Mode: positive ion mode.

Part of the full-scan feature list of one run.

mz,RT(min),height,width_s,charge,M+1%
674.670,14.98,1.3e1,4,-,-
311.263,14.98,5.8e1,8,-,-
339.170,14.98,4.5e1,4,-,-
314.287,14.99,4.3e1,4,-,-
546.496,14.99,3.1e1,6,-,-
433.244,14.99,1.3e1,4,-,-
149.028,14.99,1.1e1,3,-,-
467.288,15.00,5.3e1,5,-,-
548.529,15.00,3.2e1,8,-,-
578.559,15.00,2.8e1,5,-,-
138.981,15.00,2.3e1,4,-,-
506.481,15.00,2.1e1,6,-,-
470.474,15.00,1.8e1,11,-,-
596.607,15.00,1.8e1,6,-,-
539.540,15.00,1.1e1,5,-,-
354.344,15.01,5.5e1,8,-,-
376.322,15.01,1.8e1,5,-,-
644.615,15.01,1.8e1,12,-,-
137.975,15.01,9.1e0,5,-,-
336.335,15.02,4.2e1,8,-,-
566.567,15.02,4.1e1,6,-,-
304.987,15.02,1.9e1,11,-,-
660.652,15.02,1.6e1,3,-,-
600.535,15.02,1.3e1,6,-,-
715.206,15.02,1.2e1,7,-,-
500.518,15.02,1.2e1,4,-,-
145.960,15.03,3.9e1,7,-,-
100.965,15.03,2.7e1,5,-,-
244.895,15.03,1.9e1,5,-,-
676.685,15.03,1.4e1,3,-,-
245.886,15.04,4.1e1,3,-,-
449.270,15.04,3.5e1,30,-,-
542.204,15.04,3.2e1,5,-,-
532.498,15.04,2.9e1,5,-,-
526.541,15.04,2.6e1,8,-,-
453.797,15.04,1.8e1,6,-,-
111.865,15.04,1.0e1,5,-,-
485.291,15.04,4.9e1,8,-,-
622.619,15.04,2.3e1,9,-,-
468.455,15.04,2.0e1,7,-,-
650.670,15.04,2.0e1,10,-,-
642.586,15.04,1.6e1,4,-,-
484.502,15.04,1.5e1,6,-,-
640.130,15.04,1.4e1,5,-,-
507.474,15.04,1.3e1,12,-,-
101.074,15.05,5.3e1,12,-,-
466.273,15.05,4.4e1,6,-,-
270.100,15.05,4.2e1,5,-,-
658.630,15.05,2.2e1,3,-,-
619.601,15.05,1.9e1,7,-,-
113.518,15.05,1.8e1,5,-,-
688.659,15.05,1.3e1,6,-,-
282.285,15.06,4.8e1,5,-,-
508.492,15.06,3.7e1,10,-,-
494.481,15.06,2.7e1,4,-,-
636.650,15.06,2.6e1,7,-,-
520.491,15.06,2.0e1,5,-,-
674.659,15.06,1.9e1,6,-,-
967.537,15.06,1.3e1,5,-,-
314.283,15.07,5.0e1,15,1,16
508.280,15.07,3.3e1,4,-,-
641.132,15.07,2.9e1,15,-,-
110.020,15.07,2.6e1,22,-,-
607.600,15.07,2.3e1,5,-,-
244.889,15.07,2.1e1,5,-,-
582.607,15.07,2.1e1,5,-,-
468.287,15.07,1.5e1,9,-,-
602.565,15.08,2.2e1,6,-,-
687.133,15.08,2.1e1,5,-,-
102.128,15.08,1.5e1,8,-,-
654.581,15.08,1.1e1,6,-,-
536.533,15.09,3.0e1,4,-,-
675.665,15.09,1.3e1,4,-,-
631.607,15.09,1.2e1,4,-,-
688.127,15.09,1.0e1,4,-,-
103.955,15.09,1.5e1,3,-,-
715.183,15.09,1.4e1,8,-,-
290.614,15.09,1.3e1,5,-,-
137.969,15.09,1.1e1,6,-,-
671.626,15.09,1.1e1,5,-,-
568.589,15.10,2.7e1,4,-,-
540.209,15.10,2.4e1,4,-,-
114.017,15.10,2.4e1,41,-,-
537.192,15.10,2.2e1,4,-,-
563.542,15.10,2.1e1,4,-,-
484.492,15.10,1.8e1,8,-,-
486.300,15.10,1.5e1,4,-,-
504.456,15.10,1.5e1,4,-,-
145.957,15.11,4.2e1,4,-,-
620.622,15.11,2.9e1,3,-,-
618.599,15.11,2.9e1,6,-,-
101.966,15.11,1.3e1,4,-,-
483.482,15.11,1.2e1,4,-,-
223.995,15.12,4.6e1,9,-,-
466.264,15.12,3.1e1,8,-,-
510.507,15.12,2.7e1,6,-,-
136.027,15.12,1.5e1,7,-,-
167.988,15.12,1.5e1,3,-,-
467.281,15.13,5.4e1,5,-,-
245.889,15.13,4.9e1,6,-,-
